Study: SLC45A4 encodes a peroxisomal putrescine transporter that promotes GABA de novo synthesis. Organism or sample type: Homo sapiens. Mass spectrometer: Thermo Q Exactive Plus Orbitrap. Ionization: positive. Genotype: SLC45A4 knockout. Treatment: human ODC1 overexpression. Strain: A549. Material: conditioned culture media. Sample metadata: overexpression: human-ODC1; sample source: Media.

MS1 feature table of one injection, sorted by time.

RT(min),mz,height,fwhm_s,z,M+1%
16.38,162.113,4.3e4,14,-,-
16.38,230.989,3.9e4,22,-,-
16.38,724.469,3.8e4,4,-,-
16.39,247.004,4.0e4,6,-,-
16.39,211.096,8.2e4,15,-,-
16.39,206.129,4.7e4,15,-,-
16.39,201.123,4.7e4,23,-,-
16.39,194.147,4.3e4,33,-,-
16.40,213.148,4.0e4,9,-,-
16.40,302.196,4.6e4,7,-,-
16.42,103.051,5.4e4,122,-,-
16.42,202.107,5.0e4,77,-,-
16.42,392.287,3.8e4,1,-,-
16.43,155.107,6.0e4,152,-,-
16.43,244.166,4.4e4,10,-,-
16.43,101.035,7.5e4,136,-,-
16.45,109.102,5.2e4,167,-,-
16.45,151.087,4.2e4,3,-,-
16.46,141.102,4.3e4,14,-,-
16.46,278.211,3.8e4,4,-,-
16.47,237.164,4.3e4,9,-,-
16.48,451.288,4.4e4,10,-,-
16.48,272.258,3.9e4,7,-,-
16.48,228.159,3.9e4,4,-,-
16.49,234.134,1.7e5,352,-,-
16.49,271.079,1.5e5,145,-,-
16.49,227.128,7.8e4,145,-,-
16.49,171.102,7.3e4,138,-,-
16.49,222.170,4.4e4,2,-,-
16.49,280.175,4.3e4,7,-,-
16.49,169.122,3.7e4,4,-,-
16.49,115.076,8.7e4,178,-,-
16.49,204.123,5.8e4,172,-,-
16.49,194.139,4.3e4,10,-,-
16.49,256.263,4.0e4,33,-,-
16.50,128.107,4.6e4,51,-,-
16.50,150.113,4.5e4,80,-,-
16.50,224.186,4.1e4,9,-,-
16.50,186.149,3.8e4,3,-,-
16.50,97.040,1.7e5,452,-,-
16.50,247.004,4.3e4,11,-,-
16.50,200.023,4.0e4,5,-,-
16.50,162.113,3.9e4,3,-,-
16.50,197.128,3.8e4,2,-,-
16.51,160.062,4.0e4,3,-,-
16.52,139.112,3.8e4,5,-,-
16.54,345.231,8.5e4,357,-,-
16.54,156.102,7.3e4,194,-,-
16.55,124.040,4.3e4,14,-,-
16.55,190.107,4.2e4,22,-,-
16.55,216.159,4.2e4,18,-,-
16.55,254.123,1.2e5,236,-,-
16.55,227.212,4.8e4,100,-,-
16.55,246.170,4.3e4,15,-,-
16.55,201.073,3.9e4,7,-,-
16.56,173.129,3.8e4,2,-,-
16.56,266.160,5.2e4,144,-,-
16.56,370.244,5.0e4,14,-,-
16.56,151.087,4.9e4,6,-,-
16.56,241.105,4.8e4,29,-,-
16.56,222.170,4.3e4,9,-,-
16.56,223.046,4.2e4,11,-,-
16.56,171.113,3.9e4,8,-,-
16.57,210.097,1.1e5,152,-,-
16.57,211.096,7.5e4,7,-,-
16.57,198.113,5.8e4,168,-,-
16.57,724.469,4.2e4,6,-,-
16.58,100.051,3.9e4,8,-,-
16.58,120.102,3.9e4,9,-,-
16.59,336.202,4.2e4,21,-,-
16.60,111.067,3.8e4,10,-,-
16.61,389.257,6.2e4,360,-,-
16.61,126.066,4.0e4,6,-,-
16.61,333.153,5.0e4,57,-,-
16.61,247.034,4.1e4,11,-,-
16.61,130.159,4.1e4,11,-,-
16.62,327.201,4.5e4,13,-,-
16.62,288.253,3.8e4,4,-,-
16.64,281.159,4.4e4,6,-,-
16.64,224.121,3.9e4,5,-,-
16.64,166.086,1.2e5,617,-,-
16.64,195.114,7.4e4,5,-,-
16.64,97.065,5.9e4,181,-,-
16.64,193.118,5.4e4,130,-,-
16.65,178.107,9.3e4,366,-,-
16.65,202.144,7.1e4,172,-,-
16.65,176.092,5.0e4,30,-,-
16.65,503.330,4.8e4,2,-,-
16.65,131.082,4.7e4,51,-,-
16.65,143.082,4.3e4,35,-,-
16.65,169.122,3.9e4,14,-,-
16.65,150.076,6.4e4,153,-,-
16.65,401.207,4.1e4,19,-,-
16.65,100.087,4.0e4,8,-,-
16.66,96.045,1.2e5,735,-,-
16.66,173.081,4.0e4,4,-,-
16.66,121.101,3.9e4,6,-,-
16.67,184.118,8.1e4,144,-,-
16.67,111.081,7.7e4,135,-,-
16.67,414.270,4.3e4,15,-,-
